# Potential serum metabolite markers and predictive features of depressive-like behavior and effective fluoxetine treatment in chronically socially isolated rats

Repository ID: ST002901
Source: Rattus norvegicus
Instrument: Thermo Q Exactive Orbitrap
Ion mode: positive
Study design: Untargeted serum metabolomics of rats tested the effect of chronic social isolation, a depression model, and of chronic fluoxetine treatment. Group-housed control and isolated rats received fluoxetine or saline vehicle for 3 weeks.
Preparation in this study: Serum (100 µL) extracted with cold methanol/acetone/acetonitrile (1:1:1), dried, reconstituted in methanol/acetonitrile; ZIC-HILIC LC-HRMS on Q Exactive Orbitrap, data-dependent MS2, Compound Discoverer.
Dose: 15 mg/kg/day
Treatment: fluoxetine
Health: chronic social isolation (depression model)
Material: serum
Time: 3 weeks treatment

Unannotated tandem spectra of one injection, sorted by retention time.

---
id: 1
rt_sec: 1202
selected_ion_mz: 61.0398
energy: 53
m_z: [52.5165, 54.7151, 61.0401]
abundance: [1, 2, 100]

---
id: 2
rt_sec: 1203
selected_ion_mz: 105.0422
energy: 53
m_z: [73.8642]
abundance: [100]

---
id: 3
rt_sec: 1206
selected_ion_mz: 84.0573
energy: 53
m_z: [50.9547, 56.0500, 75.9632]
abundance: [19, 100, 19]

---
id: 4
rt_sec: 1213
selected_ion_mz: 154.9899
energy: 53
m_z: [56.4389, 61.5353, 68.2788, 89.7736, 98.7945, 121.3154, 130.7593]
abundance: [74, 76, 75, 91, 86, 100, 81]

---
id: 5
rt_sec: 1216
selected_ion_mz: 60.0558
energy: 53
m_z: [60.0449, 60.0561, 60.0813]
abundance: [24, 100, 29]

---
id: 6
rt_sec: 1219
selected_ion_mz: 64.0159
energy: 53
m_z: [64.0184]
abundance: [100]

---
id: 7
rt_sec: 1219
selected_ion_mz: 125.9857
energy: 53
m_z: [51.3847, 51.7609, 52.7280, 62.8338]
abundance: [82, 100, 77, 81]

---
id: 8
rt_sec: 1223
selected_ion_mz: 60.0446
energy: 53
m_z: [60.0448, 60.0561, 60.0812]
abundance: [25, 100, 31]

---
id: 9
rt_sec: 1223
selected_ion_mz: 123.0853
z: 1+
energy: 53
m_z: [54.0348, 60.3299, 69.3185, 70.1165, 70.5591, 80.0496, 82.7529, 96.0446, 96.5158, 97.3582]
abundance: [26, 23, 24, 20, 21, 100, 24, 77, 25, 23]

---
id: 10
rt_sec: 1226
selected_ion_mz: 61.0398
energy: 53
m_z: [50.1494, 54.8441, 61.0401]
abundance: [2, 2, 100]

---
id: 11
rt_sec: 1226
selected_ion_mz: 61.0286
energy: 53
m_z: [59.3893, 61.0289]
abundance: [10, 100]

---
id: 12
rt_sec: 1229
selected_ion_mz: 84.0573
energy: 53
m_z: [56.0499, 75.9091, 77.8774]
abundance: [100, 26, 26]

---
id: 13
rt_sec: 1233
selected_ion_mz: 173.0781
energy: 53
m_z: [86.0967, 91.9502, 93.1248, 153.0535, 173.0790]
abundance: [100, 48, 34, 38, 74]

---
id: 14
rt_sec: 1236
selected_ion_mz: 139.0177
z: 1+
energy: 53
m_z: [53.8297, 56.9654, 62.1623, 107.4348, 110.7864]
abundance: [34, 100, 33, 46, 37]

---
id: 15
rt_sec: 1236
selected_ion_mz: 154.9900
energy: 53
m_z: [68.0493, 91.9515, 111.0921, 152.0982]
abundance: [63, 76, 100, 67]

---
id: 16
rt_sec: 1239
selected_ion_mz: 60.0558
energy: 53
m_z: [60.0448, 60.0561, 60.0812]
abundance: [22, 100, 31]

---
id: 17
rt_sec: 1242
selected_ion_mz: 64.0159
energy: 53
m_z: [64.0186]
abundance: [100]

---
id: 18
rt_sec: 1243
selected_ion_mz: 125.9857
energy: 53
m_z: [96.1011]
abundance: [100]

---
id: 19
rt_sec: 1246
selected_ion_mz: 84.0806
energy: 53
m_z: [56.0499, 84.0810]
abundance: [55, 100]

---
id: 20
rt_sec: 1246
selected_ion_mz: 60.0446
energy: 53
m_z: [60.0448, 60.0561, 60.0812]
abundance: [23, 100, 28]

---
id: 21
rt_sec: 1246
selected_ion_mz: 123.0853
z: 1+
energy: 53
m_z: [53.0389, 80.0496, 85.9411, 96.0446]
abundance: [29, 100, 25, 86]

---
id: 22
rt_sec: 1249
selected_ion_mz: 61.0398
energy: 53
m_z: [53.5685, 61.0401]
abundance: [1, 100]

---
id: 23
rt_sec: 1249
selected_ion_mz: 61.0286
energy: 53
m_z: [52.7202, 53.2343, 57.0606, 59.4187, 61.0289]
abundance: [10, 10, 9, 9, 100]

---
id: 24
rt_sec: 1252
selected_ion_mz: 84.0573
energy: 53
m_z: [56.0499, 58.9270]
abundance: [100, 41]

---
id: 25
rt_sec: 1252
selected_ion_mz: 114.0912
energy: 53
m_z: [79.0545, 114.0918]
abundance: [13, 100]

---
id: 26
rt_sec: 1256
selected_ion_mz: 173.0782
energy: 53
m_z: [63.0861, 86.0968, 91.9509, 113.9816, 173.0789]
abundance: [59, 100, 100, 56, 77]

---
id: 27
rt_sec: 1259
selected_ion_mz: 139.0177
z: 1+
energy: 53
m_z: [56.9653, 60.2271, 70.7952, 73.5824, 78.2449, 79.4324, 91.9526, 92.1102]
abundance: [100, 70, 76, 73, 92, 77, 69, 73]

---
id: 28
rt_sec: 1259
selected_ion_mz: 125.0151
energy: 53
m_z: [96.0686, 125.0157]
abundance: [55, 100]

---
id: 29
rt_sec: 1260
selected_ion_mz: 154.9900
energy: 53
m_z: [51.0378, 111.0922, 144.8651]
abundance: [73, 100, 86]

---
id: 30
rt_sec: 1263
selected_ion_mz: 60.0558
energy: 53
m_z: [60.0449, 60.0561, 60.0812]
abundance: [22, 100, 29]

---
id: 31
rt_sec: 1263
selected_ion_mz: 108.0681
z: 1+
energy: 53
m_z: [50.9017, 53.3399, 59.1219, 62.9740, 67.1239, 84.7343, 94.4974]
abundance: [73, 83, 93, 83, 77, 87, 100]

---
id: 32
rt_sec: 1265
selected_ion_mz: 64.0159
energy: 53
m_z: [55.1502, 64.0185]
abundance: [68, 100]

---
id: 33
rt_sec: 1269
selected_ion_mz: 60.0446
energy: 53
m_z: [60.0449, 60.0561, 60.0813]
abundance: [24, 100, 28]

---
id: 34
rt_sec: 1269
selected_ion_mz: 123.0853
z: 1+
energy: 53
m_z: [59.0682, 80.0499, 87.9967, 96.0449]
abundance: [28, 100, 26, 97]

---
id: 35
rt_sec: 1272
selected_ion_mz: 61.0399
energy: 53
m_z: [52.2631, 61.0401]
abundance: [2, 100]

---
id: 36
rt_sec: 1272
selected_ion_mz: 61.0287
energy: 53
m_z: [58.8441, 61.0289]
abundance: [11, 100]

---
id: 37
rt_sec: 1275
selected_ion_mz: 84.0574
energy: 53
m_z: [55.9086, 56.0501, 74.0966]
abundance: [32, 100, 39]

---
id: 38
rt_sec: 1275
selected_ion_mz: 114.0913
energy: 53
m_z: [68.0501, 114.0918]
abundance: [19, 100]

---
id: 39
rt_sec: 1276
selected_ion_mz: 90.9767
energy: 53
m_z: [62.6641, 70.0581, 73.0845]
abundance: [36, 35, 100]

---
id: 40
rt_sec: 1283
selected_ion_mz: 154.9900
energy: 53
m_z: [56.6171, 64.0567, 102.1205, 103.5906, 104.7544, 140.3320]
abundance: [76, 74, 100, 93, 99, 79]

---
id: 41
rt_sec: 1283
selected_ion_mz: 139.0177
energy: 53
m_z: [54.4362, 57.4682, 59.3199, 76.7289, 95.2771]
abundance: [80, 85, 96, 100, 98]

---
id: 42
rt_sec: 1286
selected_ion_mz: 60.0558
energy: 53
m_z: [60.0449, 60.0561, 60.0813]
abundance: [21, 100, 29]

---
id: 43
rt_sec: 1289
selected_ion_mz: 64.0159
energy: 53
m_z: [52.5702, 53.9097, 64.0187]
abundance: [83, 84, 100]

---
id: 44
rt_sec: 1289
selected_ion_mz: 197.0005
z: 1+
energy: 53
m_z: [58.3333, 59.1474, 61.3251, 64.2780, 72.9374, 76.7575, 90.2414, 97.2743, 99.3408, 144.9533]
abundance: [29, 32, 27, 34, 100, 36, 41, 35, 31, 39]

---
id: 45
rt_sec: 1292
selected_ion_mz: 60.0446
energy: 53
m_z: [60.0449, 60.0561, 60.0813]
abundance: [21, 100, 31]

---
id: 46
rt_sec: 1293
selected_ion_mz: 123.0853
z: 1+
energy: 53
m_z: [57.7256, 65.2204, 75.0108, 79.1192, 80.0499, 86.3076, 87.4015, 96.0449, 98.5769, 103.7151]
abundance: [26, 24, 26, 26, 68, 30, 27, 100, 25, 29]

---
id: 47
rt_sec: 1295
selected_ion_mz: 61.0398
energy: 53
m_z: [53.6586, 55.7177, 56.6648, 61.0401]
abundance: [1, 2, 2, 100]

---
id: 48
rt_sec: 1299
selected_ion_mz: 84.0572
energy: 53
m_z: [56.0499, 62.9365]
abundance: [100, 30]

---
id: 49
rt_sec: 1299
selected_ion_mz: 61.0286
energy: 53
m_z: [54.9163, 61.0289]
abundance: [11, 100]

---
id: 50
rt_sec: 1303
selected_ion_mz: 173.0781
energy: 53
m_z: [58.7458, 59.4539, 60.8974, 83.8161, 84.4734, 86.0967, 123.9669, 127.7276]
abundance: [47, 41, 39, 47, 50, 100, 56, 47]

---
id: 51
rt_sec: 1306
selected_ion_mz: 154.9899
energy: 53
m_z: [72.9372, 91.9509, 114.0918]
abundance: [100, 68, 78]

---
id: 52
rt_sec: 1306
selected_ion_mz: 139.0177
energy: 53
m_z: [57.2433, 57.3436, 63.6650, 68.7175, 69.1848, 69.1885, 77.3320, 80.0588, 102.9296]
abundance: [79, 65, 69, 86, 76, 78, 98, 75, 100]

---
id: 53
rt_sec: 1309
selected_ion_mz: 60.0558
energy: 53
m_z: [60.0449, 60.0561, 60.0812]
abundance: [20, 100, 28]

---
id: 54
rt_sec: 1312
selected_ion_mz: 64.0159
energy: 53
m_z: [63.3586]
abundance: [100]

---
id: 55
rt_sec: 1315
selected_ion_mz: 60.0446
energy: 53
m_z: [60.0449, 60.0561, 60.0813]
abundance: [21, 100, 28]

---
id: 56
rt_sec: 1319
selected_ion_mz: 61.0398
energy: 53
m_z: [56.9882, 57.7903, 61.0401]
abundance: [2, 2, 100]

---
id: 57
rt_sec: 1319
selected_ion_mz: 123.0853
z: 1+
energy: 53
m_z: [55.1514, 58.7036, 66.5048, 73.4070, 80.0498, 89.6526, 94.4378, 96.0449, 102.3055, 120.2954]
abundance: [24, 21, 22, 23, 100, 29, 28, 60, 31, 29]

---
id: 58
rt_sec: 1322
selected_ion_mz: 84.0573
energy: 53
m_z: [53.8515, 54.6580, 56.0499, 72.5470, 80.7580]
abundance: [23, 26, 100, 26, 29]

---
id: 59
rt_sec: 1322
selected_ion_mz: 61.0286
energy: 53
m_z: [61.0401, 61.0846]
abundance: [100, 3]

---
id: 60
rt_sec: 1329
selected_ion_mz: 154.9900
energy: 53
m_z: [50.0599, 57.0820, 114.0918]
abundance: [50, 54, 100]

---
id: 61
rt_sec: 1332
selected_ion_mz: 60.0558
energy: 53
m_z: [60.0448, 60.0561, 60.0812]
abundance: [22, 100, 26]

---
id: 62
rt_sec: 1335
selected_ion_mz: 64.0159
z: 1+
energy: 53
m_z: [59.0999, 64.0186]
abundance: [52, 100]

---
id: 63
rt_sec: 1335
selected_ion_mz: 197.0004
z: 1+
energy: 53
m_z: [58.9235, 59.8513, 62.2408, 69.6010, 72.9375, 74.7038, 122.7492, 177.3569]
abundance: [31, 29, 28, 30, 100, 34, 35, 32]

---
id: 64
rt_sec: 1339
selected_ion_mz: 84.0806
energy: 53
m_z: [56.0500, 84.0767, 84.0810]
abundance: [59, 19, 100]

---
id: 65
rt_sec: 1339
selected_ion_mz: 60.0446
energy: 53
m_z: [60.0448, 60.0561, 60.0812]
abundance: [22, 100, 27]

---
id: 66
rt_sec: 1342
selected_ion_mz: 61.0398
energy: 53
m_z: [53.4713, 61.0401]
abundance: [2, 100]

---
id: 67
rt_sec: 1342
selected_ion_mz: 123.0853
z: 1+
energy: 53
m_z: [57.1408, 80.0497, 93.0653, 96.0447]
abundance: [27, 100, 30, 71]

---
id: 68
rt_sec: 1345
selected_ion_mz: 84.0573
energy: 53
m_z: [56.0500, 59.0035, 65.9296, 73.9682, 74.0966]
abundance: [100, 33, 35, 36, 35]

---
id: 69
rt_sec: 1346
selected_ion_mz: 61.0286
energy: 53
m_z: [53.6114, 56.2942, 58.4149, 61.0290]
abundance: [12, 11, 12, 100]

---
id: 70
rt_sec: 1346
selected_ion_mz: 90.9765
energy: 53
m_z: [54.6297, 70.4703, 73.0847, 73.9925]
abundance: [53, 60, 100, 55]

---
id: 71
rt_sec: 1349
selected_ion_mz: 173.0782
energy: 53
m_z: [86.0963, 91.9482, 99.9803, 113.0332, 173.0786]
abundance: [61, 52, 44, 40, 100]

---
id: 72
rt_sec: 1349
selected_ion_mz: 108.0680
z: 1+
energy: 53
m_z: [54.4487, 84.3015, 86.1630]
abundance: [69, 77, 100]

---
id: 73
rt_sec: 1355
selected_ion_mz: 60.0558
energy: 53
m_z: [60.0448, 60.0561, 60.0812]
abundance: [25, 100, 30]

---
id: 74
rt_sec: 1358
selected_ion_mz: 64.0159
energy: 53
m_z: [51.5704, 54.0093, 56.9778, 64.0186]
abundance: [64, 68, 67, 100]

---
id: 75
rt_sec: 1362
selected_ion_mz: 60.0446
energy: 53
m_z: [60.0449, 60.0561, 60.0813]
abundance: [24, 100, 30]

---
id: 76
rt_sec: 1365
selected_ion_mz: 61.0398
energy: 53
m_z: [53.1713, 61.0401]
abundance: [1, 100]

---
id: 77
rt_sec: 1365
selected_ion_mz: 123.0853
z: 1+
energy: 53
m_z: [53.0389, 77.9756, 80.0497, 87.0376, 96.0449, 106.0769]
abundance: [30, 28, 89, 28, 100, 33]

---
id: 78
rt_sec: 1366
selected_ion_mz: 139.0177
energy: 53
m_z: [50.5988, 51.9808, 59.8310, 73.3121, 82.1102, 86.3962, 102.4642, 135.7841]
abundance: [74, 77, 71, 100, 77, 89, 84, 84]

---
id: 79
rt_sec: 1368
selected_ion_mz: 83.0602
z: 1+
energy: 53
m_z: [56.0499]
abundance: [100]

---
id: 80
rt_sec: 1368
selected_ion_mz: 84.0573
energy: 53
m_z: [56.0499]
abundance: [100]

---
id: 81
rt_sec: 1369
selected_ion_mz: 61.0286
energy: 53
m_z: [54.1334, 57.2347, 61.0289]
abundance: [11, 9, 100]

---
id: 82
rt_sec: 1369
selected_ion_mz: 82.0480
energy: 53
m_z: [64.9195]
abundance: [100]

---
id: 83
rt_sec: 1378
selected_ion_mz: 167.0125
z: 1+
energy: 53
m_z: [54.8758, 60.0918, 67.1801, 73.2601, 126.0197]
abundance: [49, 52, 51, 71, 100]

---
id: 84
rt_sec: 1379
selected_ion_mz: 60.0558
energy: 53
m_z: [60.0449, 60.0561, 60.0812]
abundance: [25, 100, 29]

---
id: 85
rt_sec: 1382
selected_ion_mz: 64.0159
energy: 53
m_z: [51.3270, 52.2147, 64.0186]
abundance: [61, 62, 100]

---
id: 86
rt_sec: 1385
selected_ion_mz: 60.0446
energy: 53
m_z: [60.0449, 60.0561, 60.0813]
abundance: [25, 100, 30]

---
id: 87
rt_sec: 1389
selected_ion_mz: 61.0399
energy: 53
m_z: [51.2041, 52.2664, 56.4409, 57.0980, 61.0401]
abundance: [2, 2, 2, 2, 100]

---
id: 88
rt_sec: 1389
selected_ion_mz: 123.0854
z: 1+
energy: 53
m_z: [53.0391, 76.9595, 80.0498, 81.0532, 95.0687, 96.0449, 96.0736, 97.0785]
abundance: [38, 33, 60, 42, 43, 100, 32, 44]

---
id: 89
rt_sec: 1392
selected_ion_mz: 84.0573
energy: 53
m_z: [56.0500, 74.0970]
abundance: [100, 35]

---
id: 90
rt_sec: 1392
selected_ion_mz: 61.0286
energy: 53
m_z: [58.7848]
abundance: [100]

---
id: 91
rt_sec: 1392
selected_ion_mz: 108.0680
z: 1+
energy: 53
m_z: [54.8614, 67.1091, 68.8015]
abundance: [100, 88, 96]
